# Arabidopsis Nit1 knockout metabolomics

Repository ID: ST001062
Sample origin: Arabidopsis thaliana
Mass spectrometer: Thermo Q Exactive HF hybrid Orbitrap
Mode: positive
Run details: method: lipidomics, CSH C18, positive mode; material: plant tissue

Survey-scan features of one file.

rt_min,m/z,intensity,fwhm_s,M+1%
7.94,957.2727,4.5e6,3,86
7.94,933.2726,3.7e6,3,72
7.94,907.1548,2.3e6,3,-
7.94,789.6177,2.2e6,3,45
7.94,908.1529,2.2e6,3,58
7.94,413.2667,2.0e6,8,-
7.94,749.6246,1.6e6,4,-
7.94,156.1134,1.4e6,39,-
7.94,281.1654,1.0e6,62,-
7.94,225.0432,7.0e5,2,-
7.95,436.3425,6.5e5,10,-
7.95,650.6241,5.8e5,4,-
7.97,414.2701,5.2e5,7,-
7.98,163.1331,1.8e6,11,-
7.98,214.1017,1.3e6,7,-
7.98,214.0994,7.3e5,5,-
7.99,842.6647,7.8e5,5,59
8.00,636.5723,7.2e5,5,55
8.01,879.0222,6.8e5,4,65
8.02,163.1330,1.9e6,8,13
8.03,922.7331,2.8e6,4,57
8.03,879.5231,6.4e5,4,68
8.04,900.7513,3.5e6,4,55
8.04,536.5773,3.1e6,3,45
8.04,784.6613,2.9e6,3,64
8.04,823.6431,1.7e6,7,-
8.04,862.6932,1.6e6,2,49
8.04,209.0811,1.3e6,3,12
8.04,191.0705,1.0e6,3,-
8.04,129.1024,6.4e5,23,-
8.04,714.6250,5.5e5,3,37
8.04,966.2262,5.4e5,3,58
8.04,549.4880,5.3e5,3,-
8.04,409.3834,5.2e5,3,28
8.04,738.6986,5.0e5,4,41
8.04,819.6268,2.1e6,6,-
8.04,1022.7881,9.8e5,4,66
8.04,715.5467,8.1e5,6,56
8.04,705.5181,6.5e5,6,-
8.04,976.7594,5.1e5,3,-
8.06,214.1056,5.2e5,2,-
8.08,625.5774,5.3e6,3,42
8.08,150.0269,2.7e6,5,-
8.08,160.6479,1.2e6,3,-
8.08,160.6522,8.4e5,3,-
8.08,883.0368,8.2e5,3,152
8.08,151.8887,7.1e5,3,-
8.08,160.8988,5.0e5,4,-
8.09,383.3677,4.4e6,3,33
8.09,830.6888,3.3e6,4,58
8.09,670.6361,3.1e6,5,49
8.09,663.5334,2.0e6,5,42
8.09,820.6307,1.2e6,6,33
8.09,395.3677,1.1e6,3,25
8.09,844.7038,1.1e6,4,59
8.09,669.6151,1.1e6,3,-
8.09,423.3990,1.0e6,3,30
8.09,824.6469,8.5e5,7,-
8.09,401.2903,7.4e5,3,-
8.09,197.0810,6.6e5,3,-
8.11,760.6613,6.8e5,4,65
8.11,765.6182,6.2e5,5,41
8.12,835.6435,1.2e6,4,65
8.12,749.6244,1.2e6,4,59
8.14,849.6595,6.0e5,4,-
8.15,708.6304,8.7e5,3,64
8.15,730.6506,6.4e5,10,47
8.16,413.2669,1.7e6,6,-
8.19,951.7273,6.3e5,5,71
8.19,414.2704,5.3e5,5,-
8.19,226.9516,5.1e5,7,-
8.21,966.2654,1.4e6,4,95
8.21,710.6459,6.5e5,4,50
8.22,214.0804,1.6e6,19,-
8.22,676.6046,4.9e5,5,-
8.24,846.2944,1.2e6,3,81
8.24,784.5500,5.9e5,6,54
8.25,597.4888,3.8e6,3,39
8.25,684.6149,9.2e5,4,50
8.25,599.5037,8.5e5,4,42
8.25,647.6180,7.5e5,4,26
8.25,595.4721,6.9e5,3,60
8.26,214.0743,6.4e5,20,-
8.27,646.6146,1.7e6,3,-
8.27,214.1021,1.3e6,12,-
8.27,233.1125,7.1e5,3,-
8.28,401.2903,3.1e6,4,-
8.28,697.6211,7.4e5,4,-
8.28,214.1057,5.5e5,11,-
8.30,268.2188,1.3e6,2,52
8.30,878.6611,6.5e5,5,-
8.30,229.1955,5.9e5,3,-
8.31,553.4412,4.1e6,3,41
8.31,407.3677,3.5e6,4,34
8.31,425.3782,3.4e6,4,37
8.31,177.1640,3.4e6,4,15
8.31,203.1797,3.1e6,5,17
8.31,191.1796,3.0e6,5,-
8.31,189.1640,3.0e6,5,16
8.31,395.3678,2.8e6,5,-
8.31,231.2110,2.6e6,5,11
8.31,273.2580,2.5e6,5,-
8.31,245.2267,2.4e6,5,-
8.31,717.6150,2.4e6,5,-
8.31,835.7134,2.3e6,4,-
8.31,663.6084,2.2e6,3,48
8.31,716.5759,2.1e6,6,-
8.31,391.3363,1.9e6,5,30
8.31,749.6230,1.9e6,5,57
8.31,342.3242,1.7e6,5,-
8.31,325.2894,1.6e6,5,28
8.31,812.5810,1.6e6,4,55
8.31,882.7336,1.5e6,2,80
8.31,768.7242,1.3e6,3,-
8.31,693.7919,1.2e6,4,-
8.31,299.2737,1.1e6,4,-
8.31,413.3208,1.1e6,2,-
8.31,134.3585,1.1e6,3,-
8.31,133.1013,1.0e6,5,-
8.31,147.1170,9.4e5,5,-
8.31,673.5930,9.0e5,5,57
8.31,209.0811,8.8e5,3,-
8.31,367.3362,8.5e5,4,-
8.31,159.1170,7.6e5,2,-
8.31,445.3826,7.6e5,2,-
8.31,128.0621,7.4e5,2,-
8.31,191.0705,7.3e5,2,-
8.31,595.4885,6.8e5,2,-
8.31,716.5146,6.8e5,3,-
8.31,444.3756,6.4e5,4,-
8.31,134.1070,6.4e5,3,-
8.31,243.2110,6.3e5,2,-
8.31,134.3617,6.3e5,3,-
8.31,529.4773,6.1e5,6,-
8.31,435.3990,6.0e5,5,-
8.31,450.4181,5.7e5,3,-
8.31,716.5333,5.5e5,2,-
8.31,690.5076,5.1e5,7,-
8.31,141.0700,5.0e5,2,-
8.31,462.8570,5.0e5,3,-
8.31,463.4307,1.9e6,5,41
8.31,353.3207,1.2e6,5,-
8.31,740.6997,1.2e6,2,-
8.31,489.4462,9.3e5,5,-
8.31,304.2101,8.3e5,3,-
8.31,188.0550,7.7e5,53,-
8.32,717.6000,2.9e6,5,32
8.32,684.6445,2.2e6,5,-
8.32,271.2424,1.3e6,5,-
8.32,339.3052,1.2e6,5,-
8.32,393.3524,9.6e5,5,-
8.32,175.1484,8.1e5,5,-
8.32,457.3834,7.1e5,3,-
8.32,717.7909,6.5e5,5,-
8.33,341.3207,5.2e6,5,-
8.33,477.4461,4.5e6,5,43
8.33,327.3050,3.3e6,5,-
8.33,217.1953,3.2e6,5,-
8.33,149.1327,3.2e6,5,7
8.33,717.7333,2.5e6,5,-
8.33,259.2423,2.2e6,5,24
8.33,163.1483,1.9e6,5,-
8.33,285.2581,1.8e6,5,-
8.33,545.5087,1.8e6,5,42
8.33,135.1170,1.4e6,5,-
8.33,421.3832,1.4e6,4,-
8.33,461.4147,1.4e6,5,-
8.33,179.6660,1.3e6,5,-
8.33,712.6411,1.2e6,4,-
8.33,355.3365,1.2e6,5,-
8.33,161.1327,1.1e6,5,-
8.33,219.2110,1.1e6,4,-
8.33,137.1327,1.0e6,5,-
8.33,713.6449,8.9e5,3,-
8.33,287.2737,8.2e5,3,-
8.33,422.3866,6.8e5,4,-
8.33,587.5565,6.7e5,2,-
8.33,716.3363,6.7e5,2,-
8.33,121.1013,5.9e5,4,-
8.34,599.5555,2.3e6,5,46
8.34,257.2266,1.5e6,5,-
8.34,423.3991,9.2e5,9,24
8.34,396.3714,7.6e5,4,-
8.34,557.5088,6.0e5,5,-
8.34,261.2580,5.1e5,5,-
8.35,179.4152,4.9e6,5,-
8.35,409.3835,4.0e6,5,42
8.35,381.3520,3.5e6,5,31
8.35,676.6042,3.1e6,5,57
8.35,179.4203,3.0e6,5,-
8.35,205.1954,2.5e6,5,12
8.35,531.4933,2.5e6,5,49
8.35,743.6824,1.9e6,5,-
8.35,449.4146,1.2e6,5,-
8.35,313.2894,1.2e6,5,-
8.35,475.4306,1.1e6,5,-
8.35,491.4618,9.6e5,5,-
8.35,744.7029,9.2e5,5,-
8.35,328.3085,8.6e5,3,-
8.35,170.4054,7.9e5,5,-
